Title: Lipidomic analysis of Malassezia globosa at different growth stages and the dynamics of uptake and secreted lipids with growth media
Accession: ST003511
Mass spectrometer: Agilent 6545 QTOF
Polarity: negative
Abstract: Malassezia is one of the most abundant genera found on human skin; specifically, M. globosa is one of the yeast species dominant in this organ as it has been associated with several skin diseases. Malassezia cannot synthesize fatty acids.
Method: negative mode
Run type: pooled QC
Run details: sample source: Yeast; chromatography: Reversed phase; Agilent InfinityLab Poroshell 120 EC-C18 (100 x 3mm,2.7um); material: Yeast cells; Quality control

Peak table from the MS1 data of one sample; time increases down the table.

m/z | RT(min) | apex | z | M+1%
224.029 | 21.17 | 1.1e3 | - | -
485.317 | 21.18 | 3.0e3 | - | -
1567.331 | 21.18 | 1.6e3 | 1 | 119
309.175 | 21.21 | 1.2e3 | - | -
461.311 | 21.22 | 2.9e3 | - | -
297.154 | 21.22 | 1.0e3 | - | -
257.937 | 21.22 | 1.0e3 | - | -
559.326 | 21.23 | 1.1e3 | - | -
429.304 | 21.24 | 1.6e3 | 1 | 29
326.189 | 21.24 | 1.3e3 | - | -
102.005 | 21.24 | 1.3e3 | - | -
175.003 | 21.24 | 2.4e3 | - | -
112.006 | 21.24 | 1.6e3 | - | -
265.148 | 21.25 | 1.5e3 | - | -
462.313 | 21.25 | 1.0e3 | - | -
175.874 | 21.28 | 1.1e3 | - | -
202.019 | 21.28 | 1.4e3 | - | -
747.618 | 21.28 | 1.1e3 | - | -
116.928 | 21.29 | 1.7e3 | - | -
143.901 | 21.29 | 2.9e3 | - | -
104.001 | 21.30 | 1.2e3 | - | -
113.003 | 21.31 | 1.4e3 | - | -
104.021 | 21.33 | 1.9e3 | - | -
261.005 | 21.33 | 1.4e3 | - | -
191.001 | 21.33 | 1.4e3 | - | -
813.603 | 21.33 | 1.3e3 | - | -
232.013 | 21.34 | 1.8e3 | - | -
486.336 | 21.34 | 1.4e3 | - | -
202.998 | 21.34 | 1.1e3 | - | -
1502.155 | 21.34 | 1.6e3 | - | -
415.317 | 21.34 | 1.5e3 | - | -
471.334 | 21.34 | 1.1e3 | - | -
1439.192 | 21.34 | 1.1e3 | - | -
565.380 | 21.35 | 3.2e3 | - | -
187.004 | 21.35 | 3.0e3 | - | -
233.009 | 21.35 | 2.5e3 | - | -
186.007 | 21.35 | 2.2e3 | - | -
204.000 | 21.35 | 1.9e3 | - | -
1441.192 | 21.35 | 1.6e3 | 1 | 78
115.002 | 21.35 | 1.5e3 | - | -
